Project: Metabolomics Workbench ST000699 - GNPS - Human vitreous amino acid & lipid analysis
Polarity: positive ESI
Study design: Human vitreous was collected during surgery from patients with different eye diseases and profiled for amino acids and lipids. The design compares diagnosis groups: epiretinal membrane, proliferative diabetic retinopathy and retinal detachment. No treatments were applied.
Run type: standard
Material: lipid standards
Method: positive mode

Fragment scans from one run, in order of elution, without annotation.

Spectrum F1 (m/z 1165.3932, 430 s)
59.065 8
534.524 11
535.527 4
552.537 5
553.542 3
554.538 4
610.587 38
611.589 93
612.593 100
613.597 42
784.579 20

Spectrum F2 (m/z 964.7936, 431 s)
413.265 19
574.516 100
964.789 43

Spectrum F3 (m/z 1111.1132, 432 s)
557.544 2
558.543 100
559.547 95
1107.500 2

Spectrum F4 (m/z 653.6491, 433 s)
59.062 2
102.128 99
264.268 21
265.273 16
266.276 8
270.278 4
282.284 5
284.287 4
334.234 4
413.271 7
518.502 8
534.528 18
535.533 15
536.525 39
536.546 5
553.535 4
554.549 23
556.450 7
653.653 100

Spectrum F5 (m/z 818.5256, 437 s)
445.204 5
463.215 2
488.244 3
506.257 2
715.458 19
758.501 100
776.511 13
818.521 35

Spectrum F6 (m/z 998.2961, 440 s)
221.082 1
223.061 1
225.046 1
266.999 1
281.052 5
295.103 1
297.085 1
299.058 1
341.019 5
355.070 18
359.027 1
371.101 20
415.039 2
429.089 15
445.119 13
503.105 6
519.135 3
577.127 1
593.160 1
651.145 1
725.156 1
741.177 1
963.250 10
998.291 100

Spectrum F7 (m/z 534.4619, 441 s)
55.022 3
117.018 3
143.017 13
144.019 6
145.012 16
264.270 6
329.215 4
330.218 12
331.212 26
349.221 3
397.040 3
439.134 3
516.415 3
517.237 3
517.414 100

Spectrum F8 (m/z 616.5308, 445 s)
88.110 7
89.118 5
102.128 100
103.112 3
117.088 2
185.156 4
231.099 2
253.983 5
254.973 10
269.001 5
281.014 2
282.017 7
283.013 16
283.030 5
297.016 9
299.011 14
311.042 5
315.042 5
441.318 12
497.376 5
530.250 5
542.261 5
549.289 7
551.325 3
551.351 3
553.326 5
556.506 8
565.337 19
569.341 5
581.364 8
581.380 16
599.384 21
599.460 14
616.529 100

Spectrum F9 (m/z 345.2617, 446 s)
59.063 4
104.994 5
123.078 2
138.968 2
154.074 2
165.009 3
181.013 12
198.983 3
199.024 16
201.149 13
215.021 5
216.024 12
225.073 3
243.015 8
251.043 7
256.963 2
258.279 2
262.156 2
262.981 27
284.972 4
327.038 3
327.077 2
327.254 34
328.081 100

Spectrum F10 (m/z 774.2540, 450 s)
207.031 1
223.060 2
266.997 5
281.048 6
297.072 2
297.087 7
341.011 2
341.024 7
355.069 46
371.100 44
415.024 2
429.090 19
429.122 1
445.116 29
445.141 1
503.108 4
519.132 5
521.951 3
593.176 1
714.365 3
774.253 100

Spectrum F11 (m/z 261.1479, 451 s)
71.954 5
98.976 100
99.981 32
140.002 26
141.005 20
141.037 3
158.997 26
159.028 11
159.052 2
160.003 23
160.035 17
177.003 3
177.045 3
178.012 5
201.030 8
201.065 9
220.023 5

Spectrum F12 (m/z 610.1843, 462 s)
147.063 1
149.045 2
207.031 1
221.084 12
239.096 2
266.999 9
268.978 2
281.052 8
285.009 4
326.961 3
341.012 2
355.070 54
371.086 1
400.988 7
415.035 7
489.059 1
531.808 2
549.761 1
575.487 2
577.129 2
593.155 3
610.185 100

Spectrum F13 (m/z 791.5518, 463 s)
87.056 14
129.103 54
184.073 100
185.076 17
685.438 62
789.104 6
791.550 90

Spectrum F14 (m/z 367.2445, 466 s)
88.112 10
98.976 5
202.050 4
204.981 5
214.938 9
220.987 9
263.015 15
279.081 8
280.094 26
281.024 8
323.030 3
367.246 100

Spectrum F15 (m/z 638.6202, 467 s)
59.065 16
59.076 8
88.114 7
562.560 9
603.529 27
621.556 28
638.613 100

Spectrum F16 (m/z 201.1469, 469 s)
54.993 4
57.074 13
64.928 12
98.975 100
99.983 37
100.958 10
116.980 5
118.962 36
128.963 9
132.963 16
136.953 9
140.002 9
141.960 18
159.969 70
160.039 16
165.087 3

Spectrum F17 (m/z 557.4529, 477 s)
59.063 46
167.081 6
167.152 10
256.964 1
338.971 5
372.234 4
374.115 7
413.264 12
436.921 6
496.949 5
496.986 3
497.285 3
513.097 2
540.165 2
557.447 100

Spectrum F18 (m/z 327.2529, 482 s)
57.072 11
59.061 1
67.054 1
77.043 2
98.985 5
109.100 1
127.111 13
145.095 1
152.061 6
153.071 5
168.052 2
171.078 1
174.993 1
175.014 1
215.022 6
224.980 13
227.092 1
228.101 2
233.035 1
251.001 2
251.045 5
266.989 26
291.918 1
309.186 1
309.203 3
309.262 1
310.222 1
310.237 1
310.281 1
327.252 100

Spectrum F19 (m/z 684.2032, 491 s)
73.048 1
147.065 1
149.044 1
207.031 2
221.083 5
225.041 1
266.998 2
281.051 3
295.103 2
324.985 1
341.017 19
355.069 13
359.028 3
400.984 3
415.033 1
429.088 32
445.121 1
475.005 1
489.056 1
682.007 1
684.201 100

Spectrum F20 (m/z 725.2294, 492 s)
59.063 11
335.118 5
413.269 13
501.017 2
516.863 3
534.991 4
584.808 4
602.916 4
620.948 8
646.820 3
706.948 3
722.933 1
725.230 100

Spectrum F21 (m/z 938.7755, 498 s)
113.133 2
149.023 13
167.034 5
167.069 2
261.148 3
279.159 7
391.285 100
408.315 3
413.259 2
419.356 19
475.415 41
531.400 3
531.476 7
548.503 55
878.528 3
938.780 27

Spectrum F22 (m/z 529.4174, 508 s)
59.063 100
59.087 8
139.045 17
139.093 8
139.123 54
147.043 25
165.057 80
203.106 32
203.116 10
219.175 11
221.117 74
235.170 15
259.167 73
259.186 11
277.172 13
356.286 13
368.245 13
368.302 16
380.870 13
383.306 13
413.261 27
413.281 26
425.043 10
427.172 21
430.021 10
447.284 14
469.113 7
469.154 11
469.192 33
469.263 15
473.396 33
487.247 15
511.250 8
512.117 11
512.350 34

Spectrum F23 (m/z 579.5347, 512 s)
57.075 1
59.066 1
95.086 1
189.064 1
189.112 1
253.254 2
282.243 1
284.287 1
336.983 1
414.990 1
415.015 1
415.266 1
500.884 1
510.221 2
519.109 1
519.145 5
519.233 1
519.428 1
521.165 1
521.364 1
521.388 2
532.390 1
537.460 1
544.241 1
544.270 1
549.269 1
555.225 1
579.533 100

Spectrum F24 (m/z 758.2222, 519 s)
147.066 1
149.044 1
207.032 1
221.084 4
225.042 1
266.999 1
281.051 18
295.103 1
299.062 4
326.967 2
341.018 9
355.069 7
359.029 2
369.122 1
415.037 7
429.088 11
475.003 1
503.107 16
741.193 1
755.786 1
758.220 100

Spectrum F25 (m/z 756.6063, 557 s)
337.241 18
355.251 7
397.289 2
416.312 1
636.532 1
696.582 41
714.599 2
756.605 100

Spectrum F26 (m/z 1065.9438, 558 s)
149.023 10
167.034 3
261.148 3
279.159 7
360.352 4
391.284 100
408.309 4
640.627 74
658.636 4
675.663 26
1065.937 22

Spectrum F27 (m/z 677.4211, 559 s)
360.351 14
361.356 16
362.360 5
640.627 3
641.632 100
642.635 78
660.644 2

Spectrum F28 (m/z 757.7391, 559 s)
100.113 11
337.242 26
338.245 19
355.254 8
356.257 8
398.298 4
416.312 3
637.523 4
696.561 2
696.591 8
697.100 2
697.589 100
715.591 8
715.619 4
757.740 32

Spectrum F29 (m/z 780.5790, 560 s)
221.050 2
222.046 4
223.046 4
475.326 5
493.346 6
640.631 100
680.623 9
715.565 2
720.560 2
727.637 5
745.599 4
745.624 16
745.648 5
762.554 3
762.569 3
763.637 6
763.655 5
780.574 75

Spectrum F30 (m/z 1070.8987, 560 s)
413.267 91
663.455 2
680.621 100
1070.895 83
